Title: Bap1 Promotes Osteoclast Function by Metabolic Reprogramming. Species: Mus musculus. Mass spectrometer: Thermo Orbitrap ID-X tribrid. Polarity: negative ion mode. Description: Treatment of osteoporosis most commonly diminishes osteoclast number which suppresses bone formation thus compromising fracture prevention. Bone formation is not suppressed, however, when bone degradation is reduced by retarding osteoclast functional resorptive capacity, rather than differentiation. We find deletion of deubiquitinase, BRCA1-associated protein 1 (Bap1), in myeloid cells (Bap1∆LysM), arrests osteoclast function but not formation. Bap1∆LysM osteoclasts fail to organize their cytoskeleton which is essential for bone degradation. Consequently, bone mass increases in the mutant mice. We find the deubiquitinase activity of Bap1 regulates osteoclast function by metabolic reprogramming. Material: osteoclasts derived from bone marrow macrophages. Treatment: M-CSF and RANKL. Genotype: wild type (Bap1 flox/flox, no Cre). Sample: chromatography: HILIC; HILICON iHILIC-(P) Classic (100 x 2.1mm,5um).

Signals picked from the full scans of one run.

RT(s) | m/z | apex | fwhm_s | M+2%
291 | 172.958 | 5.7e3 | 22 | -
291 | 472.290 | 5.3e3 | 10 | -
291 | 193.013 | 4.6e3 | 9 | -
291 | 499.325 | 4.5e3 | 19 | -
291 | 229.072 | 4.4e3 | 12 | -
291 | 655.415 | 4.0e3 | 7 | -
291 | 170.997 | 3.0e3 | 31 | -
291 | 127.040 | 3.0e3 | 26 | -
291 | 170.082 | 2.8e3 | 9 | -
292 | 318.061 | 4.1e4 | 10 | -
292 | 87.009 | 3.6e4 | 16 | -
292 | 123.902 | 3.4e4 | 10 | -
292 | 93.010 | 3.1e4 | 7 | -
292 | 91.030 | 2.9e4 | 26 | -
292 | 283.082 | 2.0e4 | 10 | -
292 | 281.249 | 1.8e4 | 28 | -
292 | 341.146 | 1.7e4 | 9 | -
292 | 565.175 | 1.5e4 | 9 | -
292 | 320.058 | 1.3e4 | 9 | -
292 | 211.001 | 1.3e4 | 9 | -
292 | 82.041 | 9.0e3 | 28 | -
292 | 304.066 | 8.2e3 | 7 | -
292 | 199.170 | 6.5e3 | 21 | -
292 | 485.310 | 5.7e3 | 12 | -
292 | 147.041 | 5.1e3 | 7 | -
292 | 236.607 | 4.8e3 | 7 | -
292 | 248.089 | 4.4e3 | 9 | -
292 | 440.129 | 4.1e3 | 7 | -
292 | 120.057 | 4.0e3 | 80 | -
292 | 325.090 | 3.7e3 | 12 | -
292 | 171.139 | 3.7e3 | 24 | -
292 | 70.521 | 3.0e3 | 9 | -
292 | 185.118 | 3.0e3 | 22 | -
292 | 104.035 | 2.5e3 | 15 | -
294 | 95.980 | 2.7e4 | 14 | -
294 | 74.025 | 2.7e4 | 19 | -
294 | 98.025 | 2.5e4 | 48 | -
294 | 130.931 | 2.2e4 | 28 | -
294 | 176.056 | 1.7e4 | 9 | -
294 | 282.075 | 1.1e4 | 9 | -
294 | 132.929 | 9.0e3 | 26 | -
294 | 68.014 | 8.7e3 | 26 | -
294 | 126.031 | 7.7e3 | 40 | -
294 | 404.142 | 7.7e3 | 7 | -
294 | 158.046 | 5.9e3 | 15 | -
294 | 498.743 | 4.9e3 | 7 | -
294 | 156.946 | 4.5e3 | 45 | -
294 | 93.019 | 4.1e3 | 24 | -
294 | 86.025 | 4.0e3 | 41 | -
294 | 318.077 | 3.9e3 | 9 | -
294 | 270.102 | 3.8e3 | 21 | -
294 | 369.215 | 3.8e3 | 14 | -
294 | 113.061 | 3.6e3 | 29 | -
294 | 199.098 | 3.3e3 | 15 | -
294 | 70.522 | 3.2e3 | 9 | -
294 | 160.949 | 2.5e3 | 15 | -
294 | 227.165 | 2.2e3 | 15 | -
296 | 589.209 | 3.1e4 | 10 | -
296 | 96.977 | 1.8e4 | 29 | -
296 | 125.900 | 1.6e4 | 28 | -
296 | 316.080 | 1.4e4 | 10 | -
296 | 98.061 | 1.0e4 | 7 | -
296 | 567.277 | 9.2e3 | 7 | -
296 | 100.986 | 8.9e3 | 24 | -
296 | 100.040 | 8.3e3 | 28 | -
296 | 205.072 | 8.2e3 | 17 | -
296 | 394.170 | 7.8e3 | 9 | -
296 | 157.123 | 7.6e3 | 29 | -
296 | 412.072 | 7.4e3 | 14 | -
296 | 270.813 | 7.1e3 | 29 | -
296 | 297.244 | 6.7e3 | 14 | -
296 | 269.249 | 6.1e3 | 24 | -
296 | 82.030 | 6.0e3 | 33 | -
296 | 253.218 | 5.8e3 | 33 | -
296 | 123.056 | 4.4e3 | 19 | -
296 | 220.083 | 4.4e3 | 10 | -
296 | 343.099 | 4.2e3 | 10 | -
296 | 126.056 | 4.0e3 | 15 | -
296 | 143.108 | 4.0e3 | 29 | -
296 | 456.294 | 3.9e3 | 14 | -
296 | 308.062 | 3.1e3 | 9 | -
296 | 213.150 | 2.9e3 | 14 | -
296 | 96.971 | 2.9e3 | 29 | -
296 | 411.077 | 2.9e3 | 10 | -
296 | 129.030 | 2.5e3 | 38 | -
296 | 156.001 | 2.3e3 | 19 | -
296 | 228.205 | 2.2e3 | 12 | -
296 | 213.088 | 1.9e3 | 12 | -
296 | 202.079 | 1.7e3 | 10 | -
297 | 308.090 | 4.2e4 | 10 | -
297 | 155.002 | 4.0e4 | 21 | -
297 | 292.167 | 3.9e4 | 12 | -
297 | 308.109 | 3.4e4 | 10 | -
297 | 112.052 | 3.1e4 | 29 | -
297 | 170.046 | 2.6e4 | 12 | -
297 | 88.040 | 2.2e4 | 45 | -
297 | 619.209 | 1.6e4 | 10 | -
297 | 119.035 | 1.3e4 | 10 | -
297 | 148.040 | 1.1e4 | 26 | -
297 | 320.173 | 1.1e4 | 10 | -
